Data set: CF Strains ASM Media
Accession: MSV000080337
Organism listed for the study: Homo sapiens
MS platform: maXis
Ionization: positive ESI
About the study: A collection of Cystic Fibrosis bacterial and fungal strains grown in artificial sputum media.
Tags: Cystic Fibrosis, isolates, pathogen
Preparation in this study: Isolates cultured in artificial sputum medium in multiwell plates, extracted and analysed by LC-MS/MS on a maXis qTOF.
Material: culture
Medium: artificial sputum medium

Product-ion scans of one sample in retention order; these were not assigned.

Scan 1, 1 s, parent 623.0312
(623.030,9999) (558.015,5233) (540.008,3553) (477.991,3426) (455.986,3255) (415.969,3170) (248.983,2404) (395.971,1830) (413.977,1808) (475.994,1574) (412.868,1532) (541.006,1489) (182.974,1468) (351.979,1446) (168.008,1425) (416.964,1425) (186.961,1383) (245.959,1383)

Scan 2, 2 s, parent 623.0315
(623.034,9999) (558.013,8097) (540.006,7628) (395.965,3579) (477.992,3284) (415.968,2197) (352.936,2173) (289.950,2024) (455.992,1926) (475.991,1926) (393.969,1753) (227.991,1679) (290.926,1679) (462.815,1679) (540.995,1679) (269.935,1655) (602.043,1655) (310.024,1630)

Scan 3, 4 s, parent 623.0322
(623.032,9999) (540.008,9705) (393.964,3555) (477.991,3155) (415.973,3077) (413.975,3051) (558.008,2785) (541.005,2678) (125.990,2386) (414.975,2228) (475.995,2201) (604.901,1910) (455.992,1856) (372.148,1750) (269.938,1724) (333.959,1379) (478.072,1326) (457.975,1300)

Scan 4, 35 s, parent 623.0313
(540.006,9999) (623.036,8902) (477.985,3146) (393.969,2888) (559.026,2606) (475.992,2442) (290.938,2065) (351.962,2042) (457.983,1808) (331.951,1737) (185.005,1714) (216.085,1690) (416.946,1620) (483.792,1620) (334.012,1597) (271.256,1550) (186.971,1526) (262.016,1503)

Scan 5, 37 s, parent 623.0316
(540.006,9999) (623.034,9398) (541.010,3765) (558.014,2593) (478.986,2269) (415.975,2243) (393.972,2194) (413.969,2144) (477.989,2069) (329.962,1969) (475.989,1895) (351.956,1845) (333.960,1670) (532.660,1645) (454.887,1570) (416.948,1446) (289.943,1371) (331.960,1321)

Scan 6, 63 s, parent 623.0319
(623.036,9999) (540.006,7025) (229.120,4081) (455.992,3890) (216.095,3611) (186.962,2667) (558.017,2583) (475.999,2528) (477.997,2416) (331.948,2333) (457.989,2333) (212.926,2138) (330.060,2138) (426.202,2110) (478.034,2055) (494.011,2055) (437.092,2027) (126.077,1999)

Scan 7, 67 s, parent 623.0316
(623.031,9999) (540.005,8752) (558.015,4076) (393.974,3524) (475.993,3045) (455.985,2542) (457.986,2181) (415.974,1989) (477.987,1967) (416.971,1774) (373.963,1726) (395.979,1630) (103.011,1606) (620.499,1558) (333.946,1510) (304.099,1487) (252.973,1462) (391.967,1438)

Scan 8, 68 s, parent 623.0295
(540.009,9999) (623.026,8326) (558.011,5000) (477.991,4634) (455.987,3432) (475.998,3069) (541.006,2661) (478.987,2210) (289.937,1953) (393.968,1953) (572.251,1352) (178.029,1287) (415.966,1266) (103.009,1223) (414.987,1223) (530.991,1223) (143.019,1202) (356.015,1202)

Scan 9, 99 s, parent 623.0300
(623.031,9999) (540.008,5157) (415.967,3692) (393.972,2725) (391.972,2662) (413.992,2473) (475.993,2473) (558.015,2390) (477.993,2265) (61.972,1489) (109.008,1489) (270.972,1426) (617.507,1384) (87.993,1342) (329.998,1321) (559.013,1321) (313.017,1300) (331.955,1300)

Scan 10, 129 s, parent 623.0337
(540.005,9999) (623.032,7016) (477.990,6010) (475.994,3715) (492.885,2041) (414.959,1880) (246.000,1789) (558.007,1650) (349.955,1582) (393.971,1582) (132.991,1536) (413.977,1536) (455.988,1513) (289.955,1445) (266.021,1422) (291.931,1422) (541.017,1422) (492.846,1376)

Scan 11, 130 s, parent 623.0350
(623.033,9999) (540.008,5612) (558.038,3021) (455.985,2966) (393.969,2887) (413.979,2646) (289.943,2111) (457.992,1898) (268.924,1790) (477.983,1790) (124.000,1764) (313.960,1738) (371.965,1738) (436.943,1685) (568.766,1685) (103.005,1630) (125.990,1630) (473.477,1630)

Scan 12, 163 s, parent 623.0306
(623.031,9999) (477.991,5594) (415.972,5555) (558.015,4668) (540.001,4112) (136.063,3517) (287.165,2815) (155.090,2778) (228.003,2778) (583.495,2667) (171.075,2630) (424.174,2630) (185.980,2556) (332.053,2556) (105.984,2482) (384.190,2444) (112.053,2408) (159.079,2370)

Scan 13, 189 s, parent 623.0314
(540.011,9999) (623.033,8319) (477.989,7143) (393.970,6555) (351.957,4706) (475.712,3485) (186.126,3361) (238.077,3319) (558.021,3319) (541.251,3150) (457.953,3024) (215.142,2982) (167.089,2941) (461.213,2941) (226.122,2814) (254.151,2814) (571.196,2814) (267.940,2730)

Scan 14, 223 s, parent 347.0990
(160.044,9999) (114.038,5209) (87.028,3313) (196.984,1616) (198.905,1616) (126.055,1434) (286.138,1434) (112.993,1413) (201.070,1413) (95.948,1354) (84.083,1293) (183.117,1293) (191.089,1152) (118.041,1131) (171.062,1131) (202.109,1131) (250.969,1131) (223.128,1111)

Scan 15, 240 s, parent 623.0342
(623.037,9999) (540.007,8892) (477.996,6206) (413.975,4981) (139.083,4505) (393.969,3596) (416.006,3596) (477.009,3200) (189.053,2925) (143.123,2884) (488.337,2846) (128.063,2805) (415.976,2805) (558.021,2805) (321.154,2766) (391.975,2766) (367.702,2728) (364.656,2687)

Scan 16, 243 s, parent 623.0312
(540.003,9999) (623.025,9089) (413.972,4671) (393.970,4008) (478.008,3388) (308.133,3346) (477.980,3222) (357.208,3182) (391.983,2769) (297.236,2727) (219.078,2645) (197.132,2603) (456.061,2603) (621.231,2603) (329.955,2563) (259.083,2479) (495.997,2479) (136.076,2439)

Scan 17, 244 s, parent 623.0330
(623.029,9999) (540.008,7040) (455.988,4472) (558.016,3686) (195.111,3596) (477.989,3112) (393.967,3082) (364.120,2357) (268.979,2327) (110.073,2236) (414.991,2236) (84.083,2206) (230.933,2206) (223.113,2175) (155.908,2145) (235.123,2145) (484.277,2145) (301.185,2085)

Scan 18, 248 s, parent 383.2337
(314.162,9999) (315.166,1742) (226.150,1130) (182.060,845) (210.092,825) (183.104,784) (289.890,713) (84.081,702) (197.090,682) (302.821,682) (149.130,672) (200.093,652) (222.096,641) (257.151,631) (115.056,611) (198.090,611) (213.103,601) (268.035,590)

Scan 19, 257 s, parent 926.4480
(922.005,9999) (924.011,1763) (923.004,1590) (304.157,1437) (922.623,1283) (366.183,1207) (582.434,1188) (221.119,1149) (437.184,1130) (286.142,1111) (586.052,1111) (733.122,1111) (668.075,1053) (922.085,1016) (229.130,977) (275.166,977) (707.568,977) (661.055,920)

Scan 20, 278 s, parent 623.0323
(623.027,9999) (540.005,9763) (477.990,4338) (455.990,3049) (415.973,2757) (413.988,2463) (558.021,2404) (419.457,2376) (374.203,2053) (260.082,1964) (244.126,1936) (497.295,1936) (392.939,1848) (110.072,1818) (139.100,1818) (466.027,1818) (154.049,1759) (578.459,1759)

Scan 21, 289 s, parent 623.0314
(623.032,9999) (540.008,6844) (558.016,4281) (477.995,3264) (372.303,2773) (475.988,2526) (619.638,2491) (397.001,2456) (493.676,2352) (560.032,2352) (199.108,2317) (227.934,2282) (228.974,2282) (431.360,2282) (353.821,2140) (539.939,2140) (131.959,2105) (311.952,2105)

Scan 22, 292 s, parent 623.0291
(540.002,9999) (623.027,7560) (477.989,6416) (558.018,4267) (393.977,4010) (475.990,3983) (415.969,3723) (287.948,2921) (478.976,2550) (455.984,2521) (464.869,2320) (351.968,2120) (100.946,2005) (429.903,1976) (602.020,1976) (285.950,1919) (125.990,1890) (209.088,1861)

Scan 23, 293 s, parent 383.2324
(307.217,9999) (290.174,2412) (238.146,1770) (133.103,1731) (305.202,1382) (307.285,1382) (264.172,1362) (206.118,1284) (195.102,1225) (281.180,1206) (292.189,1206) (131.008,1186) (145.053,1186) (293.202,1186) (306.218,1167) (191.059,1148) (194.098,1148) (296.154,1148)

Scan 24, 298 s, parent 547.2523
(547.250,9999) (136.082,917) (340.990,917) (123.120,790) (291.117,790) (312.861,790) (529.274,739) (274.125,713) (500.882,701) (281.153,675) (425.061,662) (260.107,649) (354.197,637) (199.084,612) (331.824,612) (155.117,586) (177.043,586) (229.000,586)

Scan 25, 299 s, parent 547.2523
(547.251,9999) (519.250,1233) (136.078,1179) (300.140,864) (388.080,738) (155.065,720) (171.096,693) (172.095,630) (284.141,621) (310.104,567) (520.262,558) (182.964,540) (171.149,531) (489.286,531) (137.081,522) (329.135,522) (199.080,504) (215.121,504)

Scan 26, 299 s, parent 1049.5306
(525.271,9999) (362.205,4138) (526.271,3376) (426.203,2707) (497.274,2588) (547.257,2157) (327.131,1954) (548.256,1446) (235.149,1371) (527.271,1294) (427.198,1176) (498.274,998) (136.075,922) (381.188,854) (263.142,694) (363.211,651) (469.363,626) (390.197,618)

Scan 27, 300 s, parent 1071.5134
(547.253,9999) (548.256,4372) (525.271,2236) (186.992,835) (547.332,825) (526.273,795) (549.266,775) (136.073,716) (86.100,676) (613.221,676) (525.691,596) (527.246,586) (543.092,586) (159.073,567) (315.204,557) (412.189,527) (204.094,517) (401.218,507)

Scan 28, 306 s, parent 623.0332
(623.031,9999) (540.003,9286) (477.989,6655) (558.018,6016) (582.883,4401) (393.970,4061) (541.008,3309) (413.978,2932) (347.981,2745) (317.020,2707) (243.133,2633) (455.997,2520) (586.865,2481) (457.964,2444) (375.127,2369) (540.090,2293) (392.971,2256) (395.971,2256)

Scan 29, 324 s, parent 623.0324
(623.031,9999) (477.995,9268) (540.007,6908) (415.969,4464) (393.969,3946) (453.074,3476) (496.976,3303) (310.006,3131) (457.982,3131) (391.975,3046) (413.984,2874) (174.141,2832) (431.859,2789) (558.012,2789) (261.916,2746) (130.999,2659) (478.999,2617) (271.928,2574)

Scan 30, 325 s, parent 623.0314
(540.004,9999) (558.018,7316) (623.033,6263) (409.168,4162) (410.167,2994) (477.991,2994) (455.980,2801) (248.980,2723) (311.941,2723) (395.968,2723) (331.971,2605) (247.933,2528) (79.005,2412) (425.062,2373) (393.980,2296) (251.105,2257) (312.816,2257) (415.964,2257)
